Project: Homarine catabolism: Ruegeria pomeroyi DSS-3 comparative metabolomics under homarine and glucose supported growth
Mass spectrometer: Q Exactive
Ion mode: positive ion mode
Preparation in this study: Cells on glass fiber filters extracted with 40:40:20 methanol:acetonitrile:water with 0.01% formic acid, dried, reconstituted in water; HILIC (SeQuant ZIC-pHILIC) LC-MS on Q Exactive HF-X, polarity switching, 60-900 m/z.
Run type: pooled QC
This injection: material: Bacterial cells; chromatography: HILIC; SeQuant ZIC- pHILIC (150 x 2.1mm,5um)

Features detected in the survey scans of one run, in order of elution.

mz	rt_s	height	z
112.0621	483	3.4e4	-
140.0107	483	1.6e4	-
126.0915	484	1.7e4	-
116.9848	485	4.6e4	-
137.1302	485	3.8e4	-
92.1315	485	3.6e4	-
178.0724	485	3.3e4	-
128.1071	485	1.9e4	-
138.1365	486	1.3e5	-
93.1378	486	1.2e5	-
608.7010	486	2.6e4	-
85.0515	486	2.4e4	-
175.1078	488	1.9e5	-
513.7467	488	2.4e4	-
158.0812	489	5.5e4	-
506.7934	490	3.9e4	-
511.7487	490	3.6e4	-
396.9159	490	3.0e4	-
315.8453	490	2.9e4	-
109.1015	490	2.7e4	-
317.8433	490	2.6e4	-
198.1126	490	2.6e4	-
116.1073	490	2.3e4	-
154.1227	490	2.0e4	-
537.1658	490	2.0e4	-
224.1645	490	1.6e4	-
151.0975	491	2.0e5	-
126.0663	491	2.0e5	-
125.0823	491	1.9e5	-
111.0919	491	1.9e5	-
101.0714	491	1.6e5	-
117.0661	491	1.5e5	-
126.1027	491	1.5e5	-
113.0712	491	1.4e5	-
117.0486	491	1.3e5	-
125.0711	491	1.3e5	-
111.0556	491	1.3e5	-
85.0766	491	1.3e5	-
128.0819	491	1.2e5	-
139.0973	491	1.2e5	-
114.0664	491	1.1e5	-
115.0869	491	1.1e5	-
169.1084	491	1.1e5	-
85.1328	491	1.1e5	-
138.0662	491	1.1e5	-
109.0763	491	1.0e5	-
100.0510	491	1.0e5	-
150.1026	491	9.8e4	-
152.0817	491	9.7e4	-
103.0870	491	9.7e4	-
127.0867	491	8.9e4	-
178.1083	491	7.4e4	-
145.0972	491	7.3e4	-
123.0405	491	7.0e4	-
138.0913	491	7.0e4	-
129.1024	491	6.4e4	-
206.1031	491	5.8e4	-
195.0879	491	5.8e4	-
168.0690	491	5.7e4	-
96.0561	491	5.7e4	-
111.0668	491	5.7e4	-
176.0923	491	5.6e4	-
99.0921	491	5.0e4	-
127.0503	491	4.8e4	-
85.0402	491	3.9e4	-
137.0709	491	3.8e4	-
204.1238	491	3.7e4	-
188.0924	491	3.7e4	-
233.1132	491	3.3e4	-
120.0558	491	3.3e4	-
161.0922	491	2.7e4	-
169.0972	491	2.6e4	-
132.0769	491	2.4e4	-
196.0808	491	2.3e4	-
100.0873	491	2.0e4	-
246.1339	491	1.8e4	-
245.1496	491	1.7e4	-
83.0861	493	2.3e4	-
103.9560	498	1.6e4	-
138.9688	499	5.2e4	-
165.9239	499	4.0e4	-
138.0913	500	6.3e4	-
102.0554	500	3.2e4	-
142.0802	501	5.1e4	-
137.0822	501	4.6e4	-
156.0768	501	2.6e4	-
164.0922	501	2.0e4	-
126.8954	503	1.6e5	-
124.8975	503	1.6e5	-
127.0728	503	9.3e4	-
140.8713	503	3.5e4	-
213.0938	503	1.6e4	-
89.0715	505	3.6e4	-
439.8910	505	2.1e4	-
159.0764	506	5.3e4	-
106.0529	506	2.7e4	-
233.9147	506	2.0e4	-
335.9852	507	5.4e4	-
188.0318	507	2.1e4	-
337.9828	508	5.1e4	-
193.0948	508	2.4e4	-
474.8933	508	2.2e4	-
189.1234	508	2.0e4	-
105.0743	509	2.2e5	-
261.1211	509	9.0e4	1
141.0659	509	3.9e4	-
120.0657	509	3.4e4	-
182.0480	510	3.1e4	-
128.9536	510	2.6e4	-
266.0999	510	2.5e4	-
122.5473	510	2.2e4	-
62.9825	510	2.1e4	-
182.0673	510	1.9e4	-
423.1826	510	1.8e4	-
250.0510	511	8.8e4	-
316.1883	511	4.0e4	-
235.0805	511	3.7e4	-
397.2695	511	1.8e4	-
266.0747	513	3.8e4	-
87.0640	513	2.2e4	-
216.0665	513	1.8e4	-
240.2321	513	1.7e4	-
278.9030	514	1.9e4	-
469.9380	514	1.9e4	-
136.9709	515	4.3e4	-
400.8874	515	3.6e4	-
289.1505	515	2.7e4	-
140.9591	515	2.3e4	-
395.9412	515	1.9e4	-
148.0605	515	1.7e4	-
445.1647	516	2.0e4	-
135.0441	516	1.9e4	-
244.2636	519	2.3e4	-
289.1757	519	1.9e4	-
159.1129	519	1.9e4	-
137.1074	519	1.8e4	-
351.9909	520	2.3e4	-
184.0717	520	1.7e4	-
60.0582	520	1.3e5	-
81.0454	520	1.2e5	-
164.0669	520	7.9e4	-
292.0355	520	6.7e4	-
195.0082	520	5.7e4	-
208.1333	520	5.0e4	-
124.1014	520	4.2e4	-
96.9223	520	4.2e4	-
224.1281	520	3.9e4	-
167.1631	520	2.4e4	-
259.1473	520	2.1e4	-
133.0761	520	2.1e4	-
215.0877	520	2.0e4	-
552.8705	520	2.0e4	-
316.2845	520	1.8e4	-
268.1042	520	1.8e4	-
258.0022	520	1.7e4	-
234.9946	520	1.7e4	-
95.0245	521	1.2e5	-
138.0913	521	7.7e4	-
213.1071	521	5.0e4	-
123.0405	521	4.6e4	-
178.0330	521	3.5e4	-
128.1433	521	2.5e4	-
192.1747	521	2.2e4	-
308.0097	521	2.1e4	-
73.0848	521	2.0e4	-
217.0886	521	1.9e4	-
82.9455	522	5.8e4	-
142.1227	522	2.5e4	-
165.1467	522	1.7e4	-
218.0626	523	1.9e5	-
174.0387	523	6.7e4	-
294.0324	523	3.5e4	-
349.9941	523	3.5e4	-
198.1236	523	3.0e4	-
69.0454	523	2.8e4	-
328.0853	523	2.2e4	-
226.7697	523	2.2e4	-
299.2216	523	1.9e4	-
167.1067	523	1.8e4	-
199.0180	524	7.4e4	-
216.1068	524	5.9e4	-
196.0806	524	5.7e4	-
639.1763	524	2.3e4	-
148.0344	524	2.2e4	-
173.1285	524	2.1e4	-
138.9066	524	2.0e4	-
309.1008	525	1.5e5	-
142.0802	525	4.6e4	-
119.0835	525	3.3e4	-
81.1350	525	3.3e4	-
355.3680	525	2.7e4	-
102.0554	525	2.1e4	-
179.1260	525	2.0e4	-
162.1277	525	2.0e4	-
111.0807	525	1.7e4	-
140.0106	525	1.6e4	-
80.9485	526	1.4e5	-
153.0904	526	5.9e4	-
79.1254	526	4.0e4	-
280.1832	526	3.8e4	-
128.0707	526	3.6e4	-
133.0636	526	2.1e4	-
193.1587	526	2.1e4	-
113.0348	526	2.0e4	-
256.2271	526	1.9e4	-
60.0582	527	1.3e5	-
156.0380	527	1.0e5	-
176.0390	527	6.9e4	-
117.1138	527	6.4e4	-
347.0567	527	4.3e4	-
176.0327	527	2.9e4	-
332.1854	527	2.4e4	-
388.1237	527	2.3e4	-
245.0954	527	1.7e4	-
200.1120	528	1.5e5	-
113.0326	528	8.1e4	-
250.9879	528	6.6e4	-
106.0529	528	4.1e4	-
229.1992	528	3.8e4	-
228.1432	528	3.4e4	-
137.0437	528	1.9e4	-
150.0268	529	3.6e4	-
128.1434	529	3.5e4	-
154.0863	529	3.4e4	-
392.2874	529	2.9e4	-
171.1380	529	2.4e4	-
175.1483	529	1.9e4	-
244.1179	530	7.7e4	-
157.0972	530	4.1e4	-
120.0810	530	3.2e4	-
122.5473	530	2.3e4	-
211.1693	530	2.3e4	-
199.1693	530	1.9e4	-
716.5424	530	1.9e4	-
125.1304	531	1.1e5	-
283.1263	531	8.8e4	-
203.1026	531	3.6e4	-
170.1004	531	3.3e4	-
94.0456	531	2.5e4	-
317.1107	531	2.5e4	-
210.0583	531	2.2e4	-
245.1495	531	2.0e4	-
167.1067	531	1.9e4	-
315.1583	531	1.7e4	-
188.1281	531	1.7e4	-
172.0806	531	1.7e4	-
127.1400	532	7.1e4	-
256.2634	532	4.3e4	-
442.1801	532	2.9e4	-
305.1082	532	2.8e4	-
183.1016	532	2.1e4	-
85.0402	532	1.7e4	-
119.0924	532	1.6e4	-
114.0552	533	2.3e4	-
263.1497	533	2.0e4	-
400.2440	533	1.9e4	-
153.0770	533	1.7e4	-
256.1655	534	3.3e4	-
217.1071	534	2.3e4	-
140.0106	534	1.9e4	-
237.1960	534	1.8e4	-
154.1227	534	1.6e4	-
98.9846	535	4.0e4	-
493.3270	535	2.2e4	-
186.1853	535	1.8e4	-
131.1625	536	1.4e5	-
128.1435	536	5.2e4	-
148.0969	536	4.7e4	-
226.1073	536	4.1e4	-
129.1024	536	3.9e4	-
166.0724	536	3.7e4	-
391.9604	536	3.2e4	-
193.1336	536	2.7e4	-
420.3318	536	1.6e4	-
715.5443	537	1.8e4	-
160.0968	538	2.7e4	-
244.2636	539	2.0e4	-
475.2972	539	1.9e4	-
233.1120	539	1.8e4	-
180.1019	541	1.9e4	-
333.1688	543	1.8e4	-
115.1232	545	2.4e4	-
210.1124	545	1.8e4	-
312.9869	546	2.1e4	-
107.0706	547	2.4e4	-
106.0525	549	2.5e4	-
199.1805	549	2.1e4	-
97.0653	549	1.9e4	-
121.0762	549	1.7e4	-
179.1623	550	2.2e4	-
172.1525	552	1.6e4	-
169.0721	553	1.7e4	-
224.1280	554	3.7e4	-
122.5473	554	2.3e4	-
100.0510	554	2.0e4	-
60.0582	555	1.4e5	-
210.1124	555	1.9e4	-
179.1259	555	1.8e4	-
93.0218	556	5.9e4	-
169.0933	556	2.0e4	-
96.0561	556	2.1e4	-
106.0528	558	3.0e4	-
152.0705	558	1.6e4	-
198.1853	558	3.5e4	-
277.1394	558	3.1e4	-
102.0342	558	2.1e4	-
162.1276	558	2.1e4	-
817.0752	558	2.0e4	-
139.0754	558	1.7e4	-
67.0298	558	1.6e4	-
88.1126	559	1.5e5	-
580.5588	559	3.3e4	-
218.1022	559	2.6e4	-
133.0609	560	5.1e4	-
141.0661	560	2.7e4	-
550.5625	560	2.3e4	-
123.9395	560	1.7e4	-
740.5657	561	3.0e4	-
75.0972	561	2.9e4	-
345.0026	561	2.5e4	-
154.0444	561	2.1e4	-
76.1035	562	8.5e4	-
195.1211	562	5.8e4	-
143.1543	562	4.1e4	-
724.0129	562	2.9e4	-
173.0557	562	2.5e4	-
88.0511	562	2.0e4	-
214.0994	563	6.3e4	-
548.0662	563	3.5e4	-
343.0056	563	3.3e4	-
654.0723	563	2.6e4	-
215.0877	563	2.3e4	-
183.9960	563	2.0e4	-
121.1022	564	2.0e5	-
786.1632	564	4.5e4	-
106.0529	564	3.3e4	-
201.0921	564	2.6e4	-
537.1661	564	2.2e4	-
111.0669	564	1.9e4	-
165.0547	565	4.4e4	-
368.5461	565	4.0e4	-
601.0696	565	3.5e4	-
733.9961	565	3.0e4	-
136.0758	566	6.5e4	-
554.5565	566	5.5e4	-
249.1962	566	4.0e4	-
120.0960	566	2.6e4	-
577.5624	566	2.4e4	-
152.0567	567	1.1e5	-
397.0445	567	4.4e4	-
474.5520	567	4.2e4	-
819.0720	567	4.2e4	-
222.1125	567	4.2e4	-
163.0754	567	3.6e4	-
144.1020	567	2.6e4	-
284.0988	568	1.8e5	-
136.0216	568	3.0e4	-
457.1119	568	3.0e4	-
111.0807	568	2.2e4	-
209.9874	568	2.0e4	-
524.5595	569	4.4e4	-
735.9930	569	3.0e4	-
127.0867	569	2.2e4	-
419.5519	570	1.6e5	-
291.1186	570	1.2e5	1
365.5502	570	9.6e4	-
505.0482	570	9.0e4	-
722.0162	570	7.6e4	-
367.5476	570	5.9e4	-
741.5647	570	4.1e4	-
390.0549	570	3.4e4	-
200.0075	570	3.2e4	-
95.0497	570	2.5e4	-
128.1072	570	1.9e4	-
551.5610	570	6.1e4	-
452.0450	570	4.6e4	-
138.0664	570	3.3e4	-
112.0872	570	2.1e4	-
606.5608	570	2.1e4	-
495.0629	571	1.6e5	-
716.0246	571	1.2e5	-
549.0648	571	1.0e5	-
553.5582	571	7.9e4	-
421.5488	571	6.9e4	-
738.5699	571	4.7e4	-
873.5729	571	4.3e4	-
580.5585	571	3.5e4	-
100.0874	571	2.5e4	-
287.0439	572	1.8e5	-
182.0812	572	1.7e5	-
873.0752	572	1.7e5	-
418.5534	572	1.6e5	-
395.0474	572	1.5e5	-
339.0484	572	1.3e5	-
205.1183	572	1.2e5	-
420.5504	572	1.1e5	-
720.0185	572	1.0e5	-
471.5569	572	9.4e4	-
870.0789	572	7.9e4	-
712.5675	572	7.8e4	-
